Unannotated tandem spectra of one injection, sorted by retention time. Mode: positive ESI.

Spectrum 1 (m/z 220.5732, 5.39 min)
#Mass | Rel. Int. %
77.0374 | 6
80.9401 | 5
84.9559 | 6
95.0469 | 7
97.0692 | 7
100.9564 | 5
105.0341 | 100
106.0368 | 14
147.9836 | 7
155.9419 | 7
160.9892 | 12
163.0805 | 12
165.9940 | 7
179.0017 | 34
197.0118 | 47
207.1250 | 5
209.1121 | 5
215.0229 | 14

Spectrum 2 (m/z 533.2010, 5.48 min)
#Mass | Rel. Int. %
105.0335 | 33
160.9924 | 10
163.0758 | 27
179.0024 | 7
197.0128 | 8
215.0240 | 6
301.1107 | 25
362.1284 | 100
363.1310 | 9
399.1120 | 5
503.1383 | 12
504.1398 | 4
521.1502 | 5

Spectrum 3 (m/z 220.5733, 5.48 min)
#Mass | Rel. Int. %
77.0362 | 4
81.0344 | 7
105.0334 | 100
106.0373 | 12
110.1031 | 3
117.0025 | 3
148.9923 | 4
160.9920 | 8
163.0759 | 28
164.0782 | 6
179.0063 | 17
197.0126 | 31
204.9751 | 3
205.1273 | 3
209.0582 | 7
215.0225 | 12
218.0756 | 6

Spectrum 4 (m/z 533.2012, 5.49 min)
#Mass | Rel. Int. %
105.0333 | 48
106.0376 | 3
160.9909 | 9
163.0753 | 30
179.0016 | 11
197.0133 | 10
215.0229 | 7
301.1101 | 24
362.1287 | 100
363.1317 | 13
399.1116 | 5
503.1384 | 11
504.1426 | 4
521.1487 | 5

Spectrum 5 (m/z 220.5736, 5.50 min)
#Mass | Rel. Int. %
81.0327 | 16
98.9778 | 6
105.0325 | 100
106.0354 | 15
108.9545 | 4
108.9736 | 4
127.9851 | 5
130.9471 | 4
142.9723 | 5
147.9830 | 5
159.1209 | 5
160.9888 | 14
163.0771 | 20
179.0015 | 11
197.0106 | 28
200.0494 | 4
211.9654 | 6
215.0182 | 14

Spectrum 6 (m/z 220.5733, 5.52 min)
#Mass | Rel. Int. %
105.0333 | 100
106.0438 | 4
160.9918 | 9
163.0779 | 11
178.9986 | 8
197.0153 | 7
208.9567 | 3
209.0687 | 4
215.0261 | 19

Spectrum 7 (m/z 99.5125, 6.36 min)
#Mass | Rel. Int. %
77.9988 | 8
78.9983 | 27
87.0023 | 18
88.0038 | 100
94.0274 | 7
96.0090 | 13
97.0092 | 45
97.0276 | 15
98.0014 | 16

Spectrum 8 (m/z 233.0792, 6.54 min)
#Mass | Rel. Int. %
87.0395 | 12
100.9899 | 7
106.0760 | 8
115.9617 | 6
149.9785 | 5
169.0919 | 9
169.8198 | 14
170.9962 | 6
175.0349 | 13
209.0647 | 11
211.0388 | 12
211.8595 | 8
215.0038 | 12
215.0696 | 9
217.1278 | 8
221.1491 | 15
225.0642 | 7
233.0782 | 100

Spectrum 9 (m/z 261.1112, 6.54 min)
#Mass | Rel. Int. %
100.0395 | 11
110.0592 | 11
117.9372 | 7
201.0425 | 11
240.1270 | 11
243.2087 | 4
249.9049 | 8
261.1116 | 100

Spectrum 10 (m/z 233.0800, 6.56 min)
#Mass | Rel. Int. %
116.9505 | 10
119.0828 | 9
148.1646 | 5
170.0139 | 9
175.0364 | 9
179.1481 | 10
180.9800 | 11
188.1251 | 13
189.1149 | 11
197.0144 | 15
198.0352 | 11
201.1665 | 8
206.1350 | 18
225.0858 | 9
229.0724 | 10
233.0817 | 100

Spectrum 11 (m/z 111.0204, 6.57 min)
#Mass | Rel. Int. %
76.0152 | 4
78.9992 | 16
83.9946 | 3
85.9277 | 5
87.0036 | 9
88.0044 | 51
88.0567 | 3
89.0013 | 23
90.0030 | 4
97.0092 | 100
97.9528 | 4
98.0068 | 29
101.9473 | 3
106.0139 | 55
107.0117 | 15
109.0153 | 9

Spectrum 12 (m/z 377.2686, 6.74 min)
#Mass | Rel. Int. %
97.0242 | 9
123.0450 | 8
149.0583 | 23
158.1096 | 7
177.1145 | 7
189.0057 | 7
197.0413 | 11
213.0800 | 10
229.0729 | 7
251.1337 | 11
267.1040 | 9
287.0718 | 7
303.2411 | 6
320.8073 | 13
337.9659 | 6
371.8530 | 6
375.2818 | 8
377.2704 | 100

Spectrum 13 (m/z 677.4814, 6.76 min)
#Mass | Rel. Int. %
89.0571 | 3
158.0046 | 4
164.0749 | 4
167.1048 | 3
178.1068 | 3
193.0555 | 3
219.1276 | 4
307.2751 | 5
337.1063 | 22
338.1133 | 6
340.1616 | 3
365.1353 | 22
366.1346 | 6
367.2148 | 4
377.2718 | 5
390.9789 | 3
421.3617 | 4
677.4805 | 100

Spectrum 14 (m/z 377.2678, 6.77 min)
#Mass | Rel. Int. %
81.0688 | 6
97.0602 | 11
106.0346 | 7
117.9576 | 4
122.0764 | 7
135.0874 | 7
148.0890 | 6
149.0628 | 11
151.1443 | 5
179.1078 | 10
191.0655 | 4
225.0440 | 4
243.9218 | 4
247.2136 | 5
303.2436 | 6
333.2917 | 3
374.4586 | 9
377.2662 | 100

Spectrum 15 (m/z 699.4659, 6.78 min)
#Mass | Rel. Int. %
87.0434 | 7
133.0887 | 18
161.0937 | 6
164.9065 | 6
167.1146 | 7
202.0017 | 6
207.1751 | 6
233.1859 | 7
293.0320 | 6
309.2654 | 9
337.1958 | 6
349.1645 | 7
377.2634 | 6
419.2181 | 9
445.9705 | 6
690.4869 | 8
697.4095 | 25
699.4628 | 100

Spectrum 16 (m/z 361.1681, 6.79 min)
#Mass | Rel. Int. %
105.0334 | 71
140.9822 | 28
163.0732 | 100
166.9988 | 19
169.0168 | 28
183.1075 | 20
187.0065 | 20
189.0022 | 34
191.0428 | 28
203.0170 | 26
211.0224 | 22
217.0792 | 22
223.0253 | 56
225.0099 | 24
231.0274 | 22
237.0462 | 23
239.0406 | 23
283.2672 | 24

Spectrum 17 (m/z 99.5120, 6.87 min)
#Mass | Rel. Int. %
88.0032 | 52
97.0097 | 100
97.0910 | 5
97.9360 | 10
98.0023 | 18

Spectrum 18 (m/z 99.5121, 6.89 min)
#Mass | Rel. Int. %
78.9971 | 21
83.9977 | 11
87.9951 | 9
88.0030 | 11
89.0020 | 19
97.0113 | 100

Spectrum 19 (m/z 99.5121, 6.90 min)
#Mass | Rel. Int. %
79.0001 | 11
83.0856 | 11
88.0050 | 72
93.0566 | 7
96.9805 | 12
97.0098 | 100
97.9196 | 8
98.0083 | 41

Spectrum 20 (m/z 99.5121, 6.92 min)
#Mass | Rel. Int. %
78.9995 | 41
88.0024 | 53
97.0096 | 100
98.0068 | 75

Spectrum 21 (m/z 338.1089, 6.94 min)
#Mass | Rel. Int. %
85.1011 | 8
125.0974 | 8
128.9857 | 8
143.0013 | 7
170.9993 | 14
182.9888 | 9
184.9888 | 13
185.0214 | 8
189.0022 | 14
195.0643 | 10
201.9987 | 7
207.2121 | 8
225.0384 | 8
293.2050 | 9
302.2906 | 8
314.7167 | 8
335.1396 | 8
338.1104 | 100

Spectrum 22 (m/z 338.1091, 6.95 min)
#Mass | Rel. Int. %
111.0812 | 6
128.9818 | 5
137.1385 | 6
140.9960 | 10
164.9915 | 5
193.0222 | 5
198.9988 | 6
225.0466 | 7
239.0650 | 7
249.1163 | 5
251.9465 | 6
253.0706 | 7
263.0245 | 7
291.1184 | 6
291.1684 | 6
308.8837 | 6
318.3897 | 7
338.1094 | 100

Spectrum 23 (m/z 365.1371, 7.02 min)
#Mass | Rel. Int. %
91.0553 | 4
97.0630 | 5
124.0392 | 5
130.0867 | 4
136.9572 | 6
140.9795 | 4
162.9674 | 3
165.0886 | 4
179.0652 | 5
189.0023 | 5
191.0916 | 4
204.7889 | 5
220.9951 | 4
222.9366 | 5
243.9508 | 5
247.0591 | 4
321.1640 | 4
365.1338 | 100

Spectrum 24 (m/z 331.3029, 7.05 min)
#Mass | Rel. Int. %
75.0303 | 22
91.0529 | 15
95.0149 | 24
113.0786 | 29
115.0581 | 13
117.0734 | 41
117.9631 | 13
121.0975 | 13
149.0619 | 100
162.9128 | 14
174.9884 | 16
202.8706 | 14
210.8877 | 14
218.8674 | 16
219.8728 | 14
277.1644 | 12
290.8776 | 13
331.3067 | 15

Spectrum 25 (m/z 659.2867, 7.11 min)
#Mass | Rel. Int. %
108.0867 | 8
138.9683 | 8
139.1093 | 9
153.0007 | 9
181.0822 | 10
258.9957 | 8
264.9105 | 8
328.0768 | 8
337.1191 | 11
338.1204 | 15
373.2802 | 9
380.2459 | 9
400.7578 | 10
452.3046 | 9
460.9131 | 8
472.2267 | 9
657.4583 | 23
659.2886 | 100

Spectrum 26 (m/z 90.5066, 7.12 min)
#Mass | Rel. Int. %
77.9993 | 85
79.0188 | 80
85.0229 | 70
88.0035 | 100
89.0014 | 76

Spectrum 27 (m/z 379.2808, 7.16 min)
#Mass | Rel. Int. %
97.0256 | 9
119.0877 | 12
139.8868 | 10
140.9830 | 11
158.9718 | 9
161.1311 | 11
174.0517 | 10
174.9724 | 10
183.1035 | 11
205.1599 | 9
221.1373 | 10
271.9171 | 10
297.0939 | 11
305.2448 | 9
331.2132 | 19
339.1798 | 13
377.2733 | 9
379.2823 | 100

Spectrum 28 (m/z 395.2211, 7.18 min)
#Mass | Rel. Int. %
116.9844 | 23
122.9738 | 16
131.0017 | 25
144.9955 | 18
152.9894 | 24
173.0123 | 22
174.9896 | 34
175.9947 | 19
176.9866 | 28
195.0667 | 16
313.1669 | 42
331.1748 | 41
333.1745 | 16
349.1921 | 40
350.1898 | 16
351.1847 | 42
367.2026 | 100
369.1848 | 18

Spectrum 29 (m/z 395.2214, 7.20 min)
#Mass | Rel. Int. %
98.9729 | 15
109.1022 | 20
116.9765 | 27
170.9989 | 22
173.0101 | 25
174.9888 | 50
181.0530 | 21
189.0096 | 30
199.0262 | 15
199.0608 | 14
201.0434 | 18
313.1705 | 33
315.1655 | 17
331.1761 | 30
333.1756 | 14
349.1890 | 90
367.2030 | 100
393.2181 | 18

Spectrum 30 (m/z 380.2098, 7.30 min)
#Mass | Rel. Int. %
122.9735 | 33
128.9865 | 23
151.0073 | 24
155.0396 | 17
170.9870 | 23
185.0130 | 28
189.0040 | 41
199.0022 | 20
203.0226 | 29
213.0194 | 38
217.0370 | 27
227.0353 | 20
237.1181 | 18
243.0602 | 18
337.1651 | 21
339.1859 | 54
341.1833 | 27
357.1965 | 100

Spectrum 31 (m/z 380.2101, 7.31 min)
#Mass | Rel. Int. %
130.9995 | 26
140.9835 | 38
154.9627 | 24
156.9775 | 28
170.9943 | 65
174.9903 | 73
176.9863 | 37
185.0105 | 28
187.0082 | 23
189.0075 | 100
199.0006 | 40
203.0218 | 34
217.0381 | 38
227.0494 | 28
337.1693 | 36
339.1856 | 86
357.1933 | 72
359.1906 | 30

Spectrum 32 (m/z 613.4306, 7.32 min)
#Mass | Rel. Int. %
151.1100 | 3
153.1268 | 3
219.1014 | 3
231.0348 | 3
240.1642 | 3
263.0002 | 3
270.0940 | 4
295.1118 | 3
337.1033 | 4
351.3047 | 3
354.1982 | 4
355.0704 | 5
356.0747 | 4
446.1084 | 3
610.3144 | 4
610.3654 | 6
611.3560 | 4
613.4324 | 100

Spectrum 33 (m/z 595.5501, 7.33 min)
#Mass | Rel. Int. %
75.0261 | 5
77.0042 | 12
85.0525 | 4
85.1014 | 7
95.0857 | 10
99.0619 | 6
111.1198 | 8
117.0370 | 6
117.0727 | 9
121.1030 | 8
125.0977 | 4
181.0837 | 7
327.3360 | 5
364.8968 | 5
401.2683 | 5
577.5400 | 8
578.5461 | 6
595.5487 | 100

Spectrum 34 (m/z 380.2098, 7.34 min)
#Mass | Rel. Int. %
131.0014 | 50
140.9853 | 44
152.9943 | 45
153.0190 | 43
157.0154 | 42
170.9939 | 49
174.9895 | 64
176.9884 | 52
185.0089 | 48
189.0050 | 52
191.0018 | 29
195.0684 | 34
203.0225 | 39
337.1643 | 56
339.1822 | 100
341.1786 | 40
357.1931 | 75
359.1952 | 30

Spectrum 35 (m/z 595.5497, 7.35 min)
#Mass | Rel. Int. %
77.0044 | 8
85.1001 | 4
96.0173 | 4
107.0862 | 6
111.1215 | 4
115.0577 | 5
115.0714 | 4
117.0375 | 4
129.0834 | 3
135.1176 | 4
143.1427 | 3
247.2403 | 3
355.2469 | 3
369.7091 | 4
386.2590 | 3
465.2328 | 3
577.5491 | 5
595.5504 | 100

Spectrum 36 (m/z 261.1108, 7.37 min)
#Mass | Rel. Int. %
97.0122 | 17
97.0575 | 13
99.0838 | 18
116.9743 | 15
119.0914 | 17
122.0837 | 15
139.0770 | 15
167.8589 | 22
177.9523 | 24
202.9945 | 17
210.8743 | 14
217.8884 | 15
220.8909 | 14
244.1228 | 16
245.8779 | 13
251.9162 | 28
253.1498 | 14
261.1092 | 100

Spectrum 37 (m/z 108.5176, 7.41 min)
#Mass | Rel. Int. %
78.9979 | 23
87.0029 | 23
88.0036 | 100
93.0424 | 23
97.0088 | 44
98.0107 | 69
106.0159 | 59
107.0172 | 17

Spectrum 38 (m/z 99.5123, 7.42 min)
#Mass | Rel. Int. %
79.9954 | 17
83.0822 | 7
83.9972 | 13
84.9929 | 10
88.0050 | 62
88.9890 | 9
95.0462 | 7
97.0096 | 100
98.0082 | 9

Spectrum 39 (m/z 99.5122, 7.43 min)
#Mass | Rel. Int. %
78.9974 | 33
79.9927 | 4
88.0043 | 63
89.0001 | 8
97.0090 | 100
97.9543 | 8
98.0043 | 27

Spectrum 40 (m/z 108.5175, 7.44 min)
#Mass | Rel. Int. %
78.9986 | 29
87.0066 | 47
88.0041 | 38
89.0037 | 29
97.0084 | 100
98.0039 | 59
106.0178 | 42

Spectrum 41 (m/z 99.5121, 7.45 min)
#Mass | Rel. Int. %
74.9985 | 11
83.9959 | 8
88.0033 | 48
92.9479 | 13
97.0089 | 100
98.0049 | 24

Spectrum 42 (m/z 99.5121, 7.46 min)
#Mass | Rel. Int. %
78.9986 | 47
79.9949 | 5
83.9362 | 4
84.9453 | 6
88.0049 | 84
89.0007 | 19
92.0064 | 5
96.0069 | 6
96.9871 | 7
97.0094 | 100
98.0066 | 20

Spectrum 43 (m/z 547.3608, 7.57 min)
#Mass | Rel. Int. %
89.0601 | 8
94.0726 | 8
119.0840 | 7
169.0868 | 7
205.8715 | 8
210.9142 | 8
233.0740 | 7
235.0900 | 7
238.1280 | 7
324.9662 | 7
418.7458 | 7
425.3256 | 8
506.4841 | 8
514.8976 | 7
534.5085 | 8
544.4380 | 12
545.3693 | 31
547.3585 | 100

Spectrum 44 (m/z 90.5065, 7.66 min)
#Mass | Rel. Int. %
78.9972 | 100
84.9463 | 90
87.9974 | 79
88.5013 | 100
88.5689 | 36

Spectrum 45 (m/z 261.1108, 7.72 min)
#Mass | Rel. Int. %
117.9597 | 13
122.1100 | 16
125.0595 | 19
133.0536 | 12
133.1049 | 16
156.0975 | 11
174.8643 | 15
210.8866 | 12
218.8849 | 11
220.8688 | 12
228.8691 | 11
228.8919 | 19
233.8992 | 36
247.9045 | 17
249.9172 | 16
251.9163 | 15
256.8928 | 21
261.1085 | 100

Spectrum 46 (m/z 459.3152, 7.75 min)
#Mass | Rel. Int. %
83.0825 | 51
97.0925 | 58
109.1013 | 51
115.0729 | 73
136.1213 | 58
137.0959 | 59
143.0959 | 59
145.1005 | 100
159.0781 | 64
194.0150 | 66
203.1862 | 63
205.8611 | 54
206.1883 | 58
251.9129 | 58
263.1885 | 66
284.0921 | 63
329.1661 | 58
359.2794 | 59

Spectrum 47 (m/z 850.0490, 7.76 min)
#Mass | Rel. Int. %
124.9992 | 11
183.9629 | 14
216.9966 | 11
225.0476 | 13
225.9318 | 12
227.9283 | 27
228.9197 | 10
233.9811 | 15
252.2706 | 15
256.9706 | 10
299.9302 | 14
371.9713 | 11
442.3755 | 11
675.9752 | 17
763.0046 | 11
808.0016 | 100
808.9940 | 17
850.0522 | 11

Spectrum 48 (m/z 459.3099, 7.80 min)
#Mass | Rel. Int. %
81.0614 | 20
115.9634 | 15
123.0437 | 8
135.1255 | 10
137.0585 | 8
139.0683 | 9
140.9568 | 10
172.0921 | 9
219.1322 | 8
233.1570 | 12
306.1219 | 11
347.2581 | 8
382.2733 | 10
439.3611 | 46
440.3499 | 13
456.3438 | 14
457.3537 | 31
459.3081 | 100

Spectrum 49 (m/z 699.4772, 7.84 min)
#Mass | Rel. Int. %
81.0303 | 5
108.0837 | 4
117.0901 | 5
161.1746 | 6
175.1385 | 7
179.0389 | 6
184.0758 | 5
186.1230 | 11
235.1695 | 7
244.1638 | 9
268.0010 | 5
269.1815 | 5
301.0255 | 5
465.2472 | 5
563.3804 | 8
621.3857 | 5
697.4136 | 28
699.4785 | 100

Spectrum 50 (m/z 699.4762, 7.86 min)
#Mass | Rel. Int. %
117.0882 | 8
134.0318 | 6
144.0986 | 5
175.1359 | 5
186.1233 | 6
190.0224 | 5
220.8727 | 5
245.9123 | 7
245.9835 | 5
324.9990 | 5
389.2499 | 8
412.2368 | 6
447.3004 | 5
505.3269 | 5
677.4873 | 5
697.4141 | 47
697.4630 | 7
699.4819 | 100

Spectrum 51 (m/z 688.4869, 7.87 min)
#Mass | Rel. Int. %
81.0314 | 69
99.0826 | 40
115.0760 | 80
117.0895 | 90
137.0076 | 38
157.1231 | 31
175.1335 | 100
186.1224 | 34
233.1736 | 52
234.1740 | 35
291.2186 | 52
313.1991 | 41
371.2368 | 28
389.2503 | 30
447.2913 | 40
505.3405 | 37
621.4327 | 33
679.4589 | 53

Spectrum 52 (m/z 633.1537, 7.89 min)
#Mass | Rel. Int. %
123.0426 | 12
131.0849 | 15
190.9980 | 12
207.0327 | 16
223.0624 | 11
225.0639 | 16
226.0474 | 12
227.0409 | 19
268.9788 | 15
269.9750 | 12
285.0166 | 12
299.0682 | 15
300.0618 | 16
355.0716 | 13
371.0990 | 12
375.1057 | 11
386.7344 | 11
633.1538 | 100

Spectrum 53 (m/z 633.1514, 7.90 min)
#Mass | Rel. Int. %
117.0563 | 7
208.0376 | 9
225.0433 | 17
226.0559 | 10
250.9838 | 8
264.2679 | 13
269.0040 | 7
285.0261 | 8
297.0898 | 8
299.0677 | 10
300.0608 | 19
301.0622 | 14
355.0708 | 13
356.0631 | 8
356.0871 | 7
371.1024 | 7
432.0943 | 8
633.1504 | 100

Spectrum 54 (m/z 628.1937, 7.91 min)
#Mass | Rel. Int. %
149.0464 | 18
207.0323 | 28
223.0661 | 40
225.0425 | 44
227.0209 | 19
267.0014 | 43
268.9964 | 15
281.0503 | 22
285.0063 | 34
297.0871 | 26
299.0638 | 71
300.0628 | 37
355.0710 | 67
356.0745 | 34
359.0286 | 26
371.1030 | 100
372.1042 | 47
445.1258 | 19

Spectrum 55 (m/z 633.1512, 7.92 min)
#Mass | Rel. Int. %
133.0135 | 4
157.1014 | 4
225.0431 | 7
227.0424 | 11
228.0385 | 7
274.0924 | 6
285.0304 | 9
291.1911 | 5
299.0638 | 9
343.1253 | 4
355.0668 | 4
356.0700 | 5
357.0723 | 6
372.1083 | 6
373.1097 | 9
431.0933 | 5
447.1173 | 5
633.1529 | 100

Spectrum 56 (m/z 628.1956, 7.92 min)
#Mass | Rel. Int. %
207.0345 | 31
208.0425 | 15
209.0128 | 20
223.0641 | 91
224.0685 | 15
225.0448 | 47
266.9988 | 53
268.9777 | 31
281.0480 | 38
285.0068 | 37
299.0618 | 56
355.0729 | 98
356.0721 | 55
357.0617 | 18
371.1063 | 100
372.1066 | 25
429.0971 | 23
445.1175 | 18

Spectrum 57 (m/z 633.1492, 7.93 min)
#Mass | Rel. Int. %
118.0749 | 9
139.1156 | 8
142.9827 | 9
223.0616 | 11
224.0674 | 17
225.0442 | 18
282.0377 | 10
299.0849 | 7
324.9905 | 13
357.0738 | 18
363.0481 | 8
371.1089 | 7
372.0257 | 7
373.1054 | 20
381.7428 | 8
429.0883 | 9
431.0692 | 7
633.1511 | 100

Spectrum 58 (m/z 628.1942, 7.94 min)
#Mass | Rel. Int. %
91.0590 | 20
207.0360 | 43
223.0647 | 69
224.0656 | 19
225.0475 | 49
267.0019 | 31
281.0523 | 22
297.0945 | 19
299.0654 | 42
300.0607 | 21
355.0681 | 100
356.0725 | 18
357.0641 | 24
359.0270 | 20
371.1000 | 85
372.1034 | 34
373.0966 | 20
445.1206 | 18

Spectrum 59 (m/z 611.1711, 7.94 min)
#Mass | Rel. Int. %
169.0393 | 30
191.0046 | 26
207.0332 | 30
209.0127 | 40
225.0451 | 46
248.9903 | 33
266.9990 | 66
268.9764 | 28
285.0143 | 59
299.0674 | 71
311.2993 | 33
355.0752 | 100
356.0718 | 64
357.0646 | 31
365.1421 | 30
371.1000 | 94
372.1062 | 35
609.3569 | 59

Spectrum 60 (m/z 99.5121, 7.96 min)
#Mass | Rel. Int. %
78.9971 | 9
81.0694 | 5
86.9397 | 3
88.0031 | 35
89.0031 | 16
97.0091 | 100
98.0051 | 13

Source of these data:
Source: Homo sapiens
Mass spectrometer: maXis
Sample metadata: cesarean delivery: No; material: stool; extract: 90% ethanol; clinical group: rotavirus vaccine responder; treatment: antibiotic use: <1 week
Study: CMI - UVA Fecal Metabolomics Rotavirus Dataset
